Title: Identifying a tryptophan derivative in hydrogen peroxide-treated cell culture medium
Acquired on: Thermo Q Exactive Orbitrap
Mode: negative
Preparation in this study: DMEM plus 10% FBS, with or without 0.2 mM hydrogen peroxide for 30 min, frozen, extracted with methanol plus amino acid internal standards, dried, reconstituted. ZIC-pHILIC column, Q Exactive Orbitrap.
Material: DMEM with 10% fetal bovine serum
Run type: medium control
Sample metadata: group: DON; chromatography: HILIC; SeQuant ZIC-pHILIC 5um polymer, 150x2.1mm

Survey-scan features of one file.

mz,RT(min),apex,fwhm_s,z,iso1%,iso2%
276.9316,10.20,1.8e5,18,-,-,-
311.9121,10.20,1.7e5,17,-,-,-
250.0931,10.20,1.7e5,8,-,-,-
172.8310,10.20,1.6e5,7,-,-,-
251.0901,10.20,1.3e5,8,-,-,-
247.0402,10.20,1.3e5,20,-,-,-
290.0882,10.20,1.0e5,13,-,-,-
326.0649,10.20,9.9e4,10,1,17,40
236.1136,10.20,9.7e4,10,-,-,-
179.0552,10.20,9.4e4,14,-,-,-
236.0773,10.20,8.2e4,10,-,-,-
390.8859,10.20,7.8e4,10,1,31,55
384.0779,10.20,7.5e4,10,-,-,-
257.9247,10.20,7.0e4,19,-,-,-
406.9025,10.20,6.3e4,12,-,-,-
275.9353,10.20,5.8e4,17,-,-,-
290.0771,10.20,5.6e4,8,-,-,-
335.9023,10.20,5.5e4,14,-,-,-
204.8249,10.20,4.8e4,12,-,-,-
134.8826,10.20,4.8e4,12,-,-,-
286.0699,10.20,4.5e4,8,-,-,-
287.0670,10.20,4.0e4,8,-,-,-
154.8798,10.20,3.8e4,10,-,-,-
207.0677,10.20,3.7e4,8,-,-,-
310.9021,10.20,3.6e4,23,-,-,-
440.8724,10.20,3.3e4,15,-,-,-
110.9334,10.20,3.2e4,23,-,-,-
96.9591,10.20,3.2e4,57,-,-,-
134.0566,10.20,3.1e4,15,-,-,-
292.8916,10.20,2.8e4,20,-,-,-
321.0908,10.20,2.8e4,7,-,-,-
380.9060,10.20,2.8e4,15,-,-,-
338.0503,10.20,2.7e4,7,-,-,-
462.0550,10.20,2.5e4,7,-,-,-
264.7810,10.20,2.4e4,10,-,-,-
376.0240,10.20,2.3e4,5,-,-,-
144.8687,10.23,2.3e5,18,-,-,-
246.0570,10.23,2.0e5,40,-,-,-
108.9363,10.23,8.1e4,29,-,-,-
214.0483,10.23,7.0e4,27,-,-,-
